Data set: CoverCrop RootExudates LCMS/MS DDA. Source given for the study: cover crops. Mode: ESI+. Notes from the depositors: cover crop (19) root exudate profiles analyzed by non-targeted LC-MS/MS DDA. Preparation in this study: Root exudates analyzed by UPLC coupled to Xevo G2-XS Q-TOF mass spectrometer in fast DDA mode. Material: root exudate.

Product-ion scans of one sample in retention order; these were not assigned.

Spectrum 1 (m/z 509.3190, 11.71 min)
10–50 %: 113.117	462.329	293.204	422.124	239.127	298.146	469.295	367.796
> 50 %: 487.320	266.194	289.068	447.350	428.953	469.335

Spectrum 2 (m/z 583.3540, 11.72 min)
10–50 %: 554.372	233.120	175.147	194.097	274.978	115.051	141.863	427.232	472.244	554.864
> 50 %: 439.767	547.448	371.222	100.117

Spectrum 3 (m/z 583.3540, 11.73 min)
10–50 %: 248.202	365.014	337.983	242.934	371.234	122.086	376.311	308.892	465.507	429.198
> 50 %: 133.085	159.148	554.889	521.429

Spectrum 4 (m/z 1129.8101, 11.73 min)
10–50 %: 529.291	675.204	1085.669
> 50 %: 853.456	784.473	1085.697	852.873	375.192	814.235	879.403	925.826	1108.816	936.791

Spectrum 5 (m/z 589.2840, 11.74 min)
10–50 %: 331.117	317.253	455.922	269.878	553.428	555.378	265.110	521.314	193.128	248.142	355.179	403.159	289.162
> 50 %: 554.867

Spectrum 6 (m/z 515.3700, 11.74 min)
≤ 10 %: 183.139	349.189	389.252	429.136	248.130	347.184	161.018	451.394
10–50 %: 237.089	101.068	140.070	484.199	259.088
> 50 %: 515.366

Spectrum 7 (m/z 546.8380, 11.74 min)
> 50 %: 435.232	474.286	525.852	266.148	473.303	525.340	364.310	521.317	229.139	283.848	530.411	301.080	212.187	282.051

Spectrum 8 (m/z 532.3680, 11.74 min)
10–50 %: 250.182	117.086
> 50 %: 309.236	59.047	491.291	234.161	79.064	305.847	359.215	237.145	365.113	250.171	249.110	419.125

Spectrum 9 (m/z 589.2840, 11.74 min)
10–50 %: 326.237
> 50 %: 554.866	555.374	445.331	554.882	179.115	554.363	271.063	294.880	437.228	496.823	554.389	548.214	285.306

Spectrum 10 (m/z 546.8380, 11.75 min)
10–50 %: 488.493	197.114	318.073	123.116
> 50 %: 181.938	507.312	225.168	402.805	117.033	446.299	378.139	427.181	479.321	217.089

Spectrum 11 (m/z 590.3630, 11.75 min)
10–50 %: 117.055	446.295	141.147	252.144	549.319	89.064	342.772	333.180	570.758	391.150	571.367	242.922
> 50 %: 554.373	404.256

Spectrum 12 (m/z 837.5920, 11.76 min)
≤ 10 %: 815.936	607.387	547.419	797.907	821.602	819.064	753.464	797.029	825.524	589.290	752.655
10–50 %: 469.898	417.928
> 50 %: 837.582

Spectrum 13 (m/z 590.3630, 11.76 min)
10–50 %: 108.071	325.319	121.061	217.088	430.366	201.120	486.344
> 50 %: 554.882	554.360	438.223	531.389	279.237	470.423	273.181

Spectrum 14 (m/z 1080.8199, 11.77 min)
10–50 %: 588.339	999.901	704.737	1063.729	523.382	1002.934	1060.991	218.183	233.168	717.324	857.080	159.138
> 50 %: 117.098	175.132

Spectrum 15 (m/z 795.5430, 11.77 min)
≤ 10 %: 380.014	685.349	618.186	629.298	736.753	564.659	589.295	389.834	536.276	672.977	525.056	175.132
> 50 %: 795.537

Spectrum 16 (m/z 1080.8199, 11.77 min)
10–50 %: 988.570	774.594	171.921	749.263	964.742	259.162	716.308
> 50 %: 117.098	175.140	117.091	1064.809	233.176	523.389	175.122

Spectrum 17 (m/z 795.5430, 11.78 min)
≤ 10 %: 329.176	459.030	333.200	754.298	644.341	782.969	286.965	297.862	746.414
> 50 %: 795.553

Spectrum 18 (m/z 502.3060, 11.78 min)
10–50 %: 301.145	87.050	157.123	145.091	457.302	469.097	485.237	445.060	335.801	117.987
> 50 %: 346.158	295.175	483.382	272.168

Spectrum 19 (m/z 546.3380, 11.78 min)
≤ 10 %: 529.407	254.951	277.169	331.200
10–50 %: 101.066	505.281	507.009	256.846	464.197	266.155	230.051	395.159	114.130
> 50 %: 546.345

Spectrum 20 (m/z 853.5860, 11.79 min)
≤ 10 %: 803.495	642.373	713.302	691.896	161.021	683.239	844.460	838.697	453.363	726.932	515.685	783.313	355.031
> 50 %: 853.587

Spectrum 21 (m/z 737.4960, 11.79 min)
≤ 10 %: 473.310	705.975	554.382	318.204	108.091	123.077	591.950	409.110	566.774	196.095	555.937	724.244
> 50 %: 737.496

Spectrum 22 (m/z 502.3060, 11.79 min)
> 50 %: 247.247	317.213	466.305	178.973	270.998	492.784	321.203	440.285	333.202	370.977	242.200	462.295	227.174	295.183

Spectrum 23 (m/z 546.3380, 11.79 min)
10–50 %: 528.271	97.070	105.070	506.294	354.008	89.058	301.181	488.223	511.976	530.171	296.943	315.170	386.940
> 50 %: 546.345

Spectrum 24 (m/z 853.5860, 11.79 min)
≤ 10 %: 841.801	710.959	798.346	664.789	494.827	832.504	657.370	588.187	768.468	796.357	809.046	759.998	846.052
> 50 %: 853.592

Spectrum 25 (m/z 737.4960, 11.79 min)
≤ 10 %: 555.392	696.410	711.500	487.921	723.573	414.853	608.975	510.853	259.177	605.836	473.256	329.170
10–50 %: 707.424
> 50 %: 737.493

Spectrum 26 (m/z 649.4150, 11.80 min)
≤ 10 %: 236.153	456.746
10–50 %: 332.292	476.574	450.396	518.297	568.023	216.266	337.781	562.398	566.969	549.482	594.346
> 50 %: 649.408

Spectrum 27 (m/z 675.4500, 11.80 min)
10–50 %: 507.242	296.995	506.897	417.100	641.116	613.297	219.078	570.308	279.158	333.155	151.084
> 50 %: 366.235	236.891	343.302

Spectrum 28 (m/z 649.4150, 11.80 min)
> 50 %: 469.347	347.209	114.154	589.303	625.323	105.065	107.971	259.914	534.219	133.979	254.976	223.877	432.288	507.353

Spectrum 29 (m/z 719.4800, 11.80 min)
≤ 10 %: 205.148	397.859	591.036	379.154	507.440	355.258	687.693	701.364	710.968	676.478	302.079	461.043	588.725
> 50 %: 719.488

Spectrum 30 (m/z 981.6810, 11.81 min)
≤ 10 %: 807.405	738.903	793.867	554.863	710.682	854.520	900.963	914.072
> 50 %: 981.683

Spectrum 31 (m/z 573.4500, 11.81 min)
≤ 10 %: 525.334	238.143	475.345	457.064	320.147
10–50 %: 236.128	513.443	237.145	193.127
> 50 %: 236.139

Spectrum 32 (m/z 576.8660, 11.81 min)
10–50 %: 80.052	464.421	531.379	307.008	559.344	390.081	483.381	462.296	504.737	517.404	156.104	149.095
> 50 %: 547.852	435.294

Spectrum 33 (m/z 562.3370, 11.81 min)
10–50 %: 140.079	440.330	157.123	481.946	409.300	543.347	257.181	465.388	261.109	97.065	206.898	407.083	298.093
> 50 %: 562.343

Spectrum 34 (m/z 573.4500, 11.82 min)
≤ 10 %: 377.170	193.131	238.155
10–50 %: 513.445	237.144	448.689
> 50 %: 236.138

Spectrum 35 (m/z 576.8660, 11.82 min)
10–50 %: 557.013	488.212	117.092	490.329	441.194	514.373	421.021	409.272	532.392	445.001	526.330	243.124
> 50 %: 187.986	147.052

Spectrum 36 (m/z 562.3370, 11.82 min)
10–50 %: 431.264	317.208	455.787	518.299	175.136	425.443	164.089	174.933	232.893	258.191	290.128
> 50 %: 287.132	443.316	518.175

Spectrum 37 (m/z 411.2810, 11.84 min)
10–50 %: 185.147	153.047	371.225	189.100	249.157	83.088	181.946	216.866	397.394	190.056
> 50 %: 371.165	279.162	95.089	352.218

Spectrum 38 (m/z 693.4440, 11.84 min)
> 50 %: 589.353	535.224	471.966	243.214	471.349	596.487	191.113	238.061	574.123	648.917	473.160	353.166	486.161	251.177

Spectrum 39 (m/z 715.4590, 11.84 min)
≤ 10 %: 630.749	441.241	659.359	537.470	680.931	679.591	697.541	136.086	260.204	419.237	669.384	177.114	455.082
> 50 %: 715.467

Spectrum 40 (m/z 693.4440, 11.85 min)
> 50 %: 551.837	476.903	453.962	315.188	650.198	416.351	259.216	398.930	433.228	509.765	671.429	576.261	631.377	631.468

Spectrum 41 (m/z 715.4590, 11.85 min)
≤ 10 %: 247.102	117.092	690.467	657.326	355.223	417.232	318.808	333.268	379.123	176.134	437.996	612.322	674.411
> 50 %: 715.461

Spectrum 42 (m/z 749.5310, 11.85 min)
≤ 10 %: 715.965	633.335	437.870	640.461	710.931	657.927	626.314	473.959	715.478	179.136	343.275	563.486	689.412
> 50 %: 749.537

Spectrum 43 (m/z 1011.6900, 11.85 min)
≤ 10 %: 970.503	117.097	554.361	883.465	967.273	588.644	611.611	645.689	591.858	870.512
> 50 %: 1011.704

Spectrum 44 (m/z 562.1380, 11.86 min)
≤ 10 %: 404.892	439.822	303.043	522.345	336.134	489.320	426.773	440.228	536.626	420.676	401.224	354.301	424.257
> 50 %: 562.131

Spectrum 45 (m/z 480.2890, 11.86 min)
10–50 %: 439.148	459.276	119.089	121.102	223.131	257.147	377.296	206.040	158.063
> 50 %: 214.035	395.245	319.169	474.951	156.054

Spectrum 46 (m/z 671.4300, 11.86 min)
10–50 %: 501.105	644.337	649.148	430.287	473.424	648.409	313.999
> 50 %: 328.182	493.463	471.223	419.233	376.198	497.336	590.188

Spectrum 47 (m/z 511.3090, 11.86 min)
10–50 %: 312.835	511.302	87.041	283.266	181.956	210.186	312.108	274.288	335.139	59.041	133.080	196.873	365.154
> 50 %: 257.164

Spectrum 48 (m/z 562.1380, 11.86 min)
≤ 10 %: 137.103	545.479	140.083	439.805	521.350	175.070	445.268	501.406	209.128	224.132	521.282	278.174	318.132
> 50 %: 562.132

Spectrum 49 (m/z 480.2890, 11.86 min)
10–50 %: 438.294	156.052	238.193	368.145	156.062	237.932
> 50 %: 273.015	319.167	399.196	158.059	459.807	317.172	219.169	370.227

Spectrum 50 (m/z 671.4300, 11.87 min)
> 50 %: 117.966	546.359	626.144	214.103	335.131	545.353	101.063	433.164	483.892	495.295	537.241	598.400	117.090	391.076

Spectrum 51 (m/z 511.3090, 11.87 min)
10–50 %: 288.163	291.200	353.033	256.272	413.247	206.187	256.257
> 50 %: 471.323	482.826	151.098	89.058	257.264	300.961	374.217

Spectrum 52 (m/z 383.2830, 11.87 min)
10–50 %: 254.882	383.285	366.056	201.085	140.026	227.101	80.953
> 50 %: 319.167	352.252	196.146	205.100	165.100	187.009	211.121

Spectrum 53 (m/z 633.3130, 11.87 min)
10–50 %: 563.365	173.126	245.125
> 50 %: 490.813	564.482	87.047	490.052	241.149	148.073	235.801	216.921	233.174	487.338	353.131

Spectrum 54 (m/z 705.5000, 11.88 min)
10–50 %: 691.355	639.059	464.841	624.935	666.411	170.155	377.318	519.585	396.960	591.325	671.445
> 50 %: 671.923	600.420	133.096

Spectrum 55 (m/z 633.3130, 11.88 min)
> 50 %: 277.112	406.312	391.216	295.192	316.851	556.106	209.110	330.291	597.855

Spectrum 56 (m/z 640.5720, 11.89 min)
≤ 10 %: 284.285
10–50 %: 255.233	284.263	311.293
> 50 %: 283.264

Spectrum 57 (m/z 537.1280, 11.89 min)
10–50 %: 71.087	147.071	239.169	342.022	79.057	267.000	355.067
> 50 %: 281.049	267.008	495.332	207.044	221.092	355.079	204.086

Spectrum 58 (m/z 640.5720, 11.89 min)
≤ 10 %: 255.226	284.268	312.296
10–50 %: 311.293	255.239
> 50 %: 283.263

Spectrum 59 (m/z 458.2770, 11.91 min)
> 50 %: 293.922	441.328	385.268	441.307	418.344	419.404	304.225	165.089	151.077	260.966	417.287	438.276	139.075	221.085

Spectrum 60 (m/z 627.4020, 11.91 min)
> 50 %: 606.287	89.067	410.349	387.300	529.229	363.907	560.143	131.086	344.916	328.202	339.295	165.087	231.070	339.818

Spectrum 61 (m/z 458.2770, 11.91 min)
10–50 %: 411.330	418.358	437.267	417.214	334.267	273.117	344.338	430.992	437.801	355.093	270.144	337.206	418.276
> 50 %: 437.280

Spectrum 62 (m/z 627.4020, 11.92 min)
10–50 %: 349.204	623.208	290.836	369.243	337.014	402.264
> 50 %: 576.210	133.090	606.379	215.128	533.405	415.248	498.325	594.266

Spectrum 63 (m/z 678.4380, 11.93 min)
10–50 %: 254.002	582.290
> 50 %: 140.077	333.150	402.098	414.985	494.382	476.452	363.097	480.355	440.723	517.236	595.384	401.994

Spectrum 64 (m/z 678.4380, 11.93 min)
10–50 %: 219.021	311.149	649.933	400.210	147.110	650.938	661.466	620.443	661.418	656.949	525.685	660.554
> 50 %: 649.422	291.224

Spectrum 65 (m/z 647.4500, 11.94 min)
> 50 %: 644.952

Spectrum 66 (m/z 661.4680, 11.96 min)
10–50 %: 400.197	587.213	615.363	430.936	331.179	627.920	158.969	160.023	589.664	313.202	352.211
> 50 %: 627.421	359.214	616.718

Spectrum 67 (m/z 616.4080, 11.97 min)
10–50 %: 517.321	81.029	134.093	157.137	554.366	569.394	251.113	131.078	178.130	283.164	214.086	233.169
> 50 %: 117.094	572.510

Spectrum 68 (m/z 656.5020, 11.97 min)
> 50 %: 615.231	257.254	345.306	131.113	493.765	175.103	599.407	652.868	626.940	170.118	573.124	616.340	627.904	213.116

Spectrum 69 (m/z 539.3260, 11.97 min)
10–50 %: 511.467	339.091	245.216	259.001	355.292	259.093	59.050	493.260	105.067	404.234	440.938
> 50 %: 133.087	516.346	359.160

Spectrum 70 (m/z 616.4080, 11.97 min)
10–50 %: 131.071	179.116	343.163	607.847	181.895	313.101	547.377
> 50 %: 177.149	117.091	194.958	576.404	134.089	59.049	513.768

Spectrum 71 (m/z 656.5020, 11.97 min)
10–50 %: 178.051	415.357	85.097	205.140	217.048	287.269	594.439	194.129	301.276	116.053
> 50 %: 415.321	359.316	257.256	243.238

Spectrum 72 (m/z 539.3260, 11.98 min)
10–50 %: 212.912	286.957	435.918
> 50 %: 410.310	492.351	139.101	327.191	444.232	493.345	341.187	472.063	123.117	259.119	498.323

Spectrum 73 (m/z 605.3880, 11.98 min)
10–50 %: 301.121
> 50 %: 117.099	437.224	548.310

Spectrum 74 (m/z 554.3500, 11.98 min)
10–50 %: 133.082	327.208	327.195	496.992	357.433	457.189	345.223	89.021	427.365	484.283	253.150
> 50 %: 89.065	509.329	177.111

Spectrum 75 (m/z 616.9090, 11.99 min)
10–50 %: 430.297	372.007	237.194	425.665	343.803	420.269	599.602	387.926	520.901	389.257	345.227
> 50 %: 157.124	182.128	117.090

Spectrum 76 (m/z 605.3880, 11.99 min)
> 50 %: 228.142	117.095

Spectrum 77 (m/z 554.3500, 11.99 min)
10–50 %: 97.109	70.070	514.308	176.143	90.064	183.103	89.056	538.427	524.575	251.188	398.283
> 50 %: 133.087	89.063	188.172

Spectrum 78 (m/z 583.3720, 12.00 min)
10–50 %: 359.121	398.974	489.548	461.178	371.232
> 50 %: 458.909	175.134	495.317	548.315	460.178

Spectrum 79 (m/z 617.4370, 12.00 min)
> 50 %: 262.220	583.383	277.138	255.939	131.081	540.113	141.922	177.116	600.381	81.030	339.285	359.201	560.187	586.894

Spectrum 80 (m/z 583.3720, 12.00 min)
10–50 %: 417.495	117.086	175.137	524.452	493.045	404.964	454.274
> 50 %: 117.096

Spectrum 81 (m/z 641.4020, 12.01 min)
10–50 %: 473.925	559.265	208.890	288.170	401.069	633.856	255.229	605.883	455.711	509.277	252.278	411.220
> 50 %: 321.189	359.215

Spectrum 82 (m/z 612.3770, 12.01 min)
10–50 %: 258.257	199.204	345.287	471.277	457.984	115.075	233.171	299.120	604.811	83.087	127.151	322.224
> 50 %: 257.256	464.877

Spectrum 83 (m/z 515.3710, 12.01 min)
> 50 %: 137.073	474.964	468.884	292.917	412.273	475.278	203.166	181.104	219.004	233.053	487.338	59.051	277.204	387.293

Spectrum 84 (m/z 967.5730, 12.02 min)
10–50 %: 841.948	840.785	233.939
> 50 %: 834.237	459.133	612.468	610.303

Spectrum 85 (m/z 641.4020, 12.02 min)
10–50 %: 189.072
> 50 %: 443.798	329.160	367.292	421.213	584.046	338.201	415.251	415.295	593.353	612.913	467.810	239.052	341.890

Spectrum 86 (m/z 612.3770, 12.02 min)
≤ 10 %: 572.984	387.175	461.328	412.075	257.251	319.188	445.721	551.373	359.330	257.240	447.455	179.129	333.078
> 50 %: 612.380

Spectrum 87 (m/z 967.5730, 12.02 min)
≤ 10 %: 168.144	717.181	670.687	924.377	479.167	877.457	904.116	627.913	950.192	535.350	693.059	882.897	303.080
> 50 %: 967.563

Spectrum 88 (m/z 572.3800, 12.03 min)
10–50 %: 403.908	479.331
> 50 %: 176.115	393.304	117.089	499.378	117.100	291.232	460.180	448.222	216.991	304.089	305.088	101.061

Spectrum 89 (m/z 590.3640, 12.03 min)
10–50 %: 339.129	560.348	523.331	157.075	257.111	139.077	235.111
> 50 %: 327.338	575.828	303.083	117.098	532.344	313.051	507.159

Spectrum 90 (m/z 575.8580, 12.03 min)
10–50 %: 330.899	372.688	253.083	302.941	290.154	221.146	445.279	536.339	397.108	115.074	223.134
> 50 %: 141.114	261.087	564.801

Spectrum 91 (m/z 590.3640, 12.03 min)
> 50 %: 481.272	195.074	524.343	427.129	448.367	133.101	313.165	544.440	285.189	164.150	247.071	232.130	439.038	532.340
